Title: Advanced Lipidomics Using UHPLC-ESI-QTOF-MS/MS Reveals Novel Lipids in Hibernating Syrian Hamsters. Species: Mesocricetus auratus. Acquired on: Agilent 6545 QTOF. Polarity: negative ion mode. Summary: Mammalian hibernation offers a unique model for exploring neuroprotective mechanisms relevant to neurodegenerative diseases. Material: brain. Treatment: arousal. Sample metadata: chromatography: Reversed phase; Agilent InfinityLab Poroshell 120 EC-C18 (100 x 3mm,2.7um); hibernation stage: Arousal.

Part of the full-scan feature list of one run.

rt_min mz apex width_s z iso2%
11.23 790.310 8.7e2 10 - -
11.23 381.244 6.8e2 13 - -
11.24 862.638 3.5e3 4 1 -
11.24 956.612 2.8e3 4 1 27
11.24 928.582 2.0e3 4 1 -
11.24 896.657 1.9e3 4 1 -
11.24 842.631 1.8e3 5 1 -
11.24 924.692 1.7e3 3 1 -
11.24 881.647 1.5e3 4 - -
11.24 1021.659 1.1e3 6 - -
11.24 1498.164 9.7e2 6 1 -
11.24 812.291 7.8e2 21 - -
11.24 313.165 7.0e2 11 - -
11.25 702.542 2.1e3 9 - -
11.25 876.560 1.1e3 7 1 96
11.25 708.307 1.0e3 9 - -
11.25 232.170 8.4e2 36 - -
11.25 442.264 8.0e2 7 - -
11.25 353.211 7.0e2 12 - -
11.25 906.536 7.0e2 10 - -
11.26 1054.555 2.5e3 9 1 25
11.26 960.634 1.2e3 7 1 -
11.26 1020.656 2.2e3 6 - -
11.26 648.286 2.0e3 8 1 -
11.26 811.525 1.5e3 10 - -
11.26 1524.179 1.3e3 4 1 -
11.26 1042.638 1.2e3 6 1 -
11.26 730.288 1.2e3 10 - -
11.26 779.579 1.1e3 10 - -
11.27 972.552 4.5e3 10 1 22
11.27 872.504 7.7e2 9 - -
11.27 1548.177 6.8e2 2 1 -
11.27 663.523 6.8e2 10 - -
11.28 902.638 3.6e3 5 1 22
11.28 884.774 1.5e3 6 1 -
11.28 1478.090 1.2e3 5 1 -
11.28 1136.557 1.0e3 9 - -
11.28 998.554 9.9e2 9 - -
11.28 1476.075 7.2e2 5 1 -
11.28 784.544 7.0e2 9 - -
11.29 856.742 4.8e3 6 1 25
11.29 890.727 3.5e3 6 1 30
11.29 784.502 1.5e3 9 1 -
11.29 862.695 1.2e3 6 1 -
11.29 703.555 1.0e3 6 - -
11.29 1500.075 9.8e2 4 1 92
11.29 930.539 9.6e2 9 - -
11.29 684.577 7.7e2 4 - -
11.29 812.527 7.0e2 9 - -
11.30 870.758 3.4e3 6 1 22
11.30 876.711 3.3e3 7 1 29
11.30 1078.555 2.3e3 7 1 42
11.30 835.540 1.8e3 8 1 -
11.30 1316.084 1.6e3 4 1 42
11.30 692.597 1.2e3 8 1 -
11.30 710.322 1.2e3 5 - -
11.30 866.505 8.3e2 8 - -
11.30 848.528 7.9e2 5 - -
11.30 860.574 7.6e2 6 - -
11.30 893.527 7.0e2 9 1 -
11.31 904.742 2.7e3 7 1 25
11.31 1292.085 1.8e3 6 1 49
11.31 592.528 1.8e3 7 - -
11.31 650.301 1.7e3 8 1 -
11.31 568.298 1.3e3 7 - -
11.31 628.319 1.3e3 8 - -
11.31 732.304 1.3e3 6 - -
11.31 780.558 1.0e3 6 - -
11.31 830.689 8.8e2 6 1 -
11.31 917.550 8.8e2 10 - -
11.31 694.494 8.4e2 6 - -
11.31 668.545 8.1e2 6 - -
11.31 824.522 7.7e2 7 - -
11.31 792.325 7.4e2 6 - -
11.31 851.816 6.9e2 5 - -
11.31 1137.560 6.8e2 10 - -
11.31 158.975 4.7e3 8 1 -
11.31 996.552 4.3e3 7 1 -
11.31 1130.077 3.4e3 5 1 37
11.31 130.943 3.3e3 7 - -
11.31 584.541 3.2e3 6 1 -
11.31 525.467 2.0e3 7 1 -
11.31 566.283 1.4e3 10 - -
11.31 640.552 1.2e3 7 1 -
11.31 607.541 1.1e3 5 - -
11.31 644.505 1.1e3 6 1 -
11.31 638.536 8.6e2 7 - -
11.31 609.544 8.1e2 7 - -
11.31 605.519 7.6e2 7 - -
11.31 1150.084 7.5e2 3 1 -
11.31 591.532 7.4e2 4 - -
11.31 639.570 7.2e2 7 - -
11.32 626.305 1.8e3 10 - -
11.32 696.576 1.7e3 7 1 -
11.32 997.012 1.7e3 139 - -
11.32 684.523 1.3e3 6 1 39
11.32 846.790 1.3e3 6 - -
11.32 620.360 1.1e3 4 - -
11.32 722.524 9.9e2 5 - -
11.32 1160.556 9.7e2 7 - -
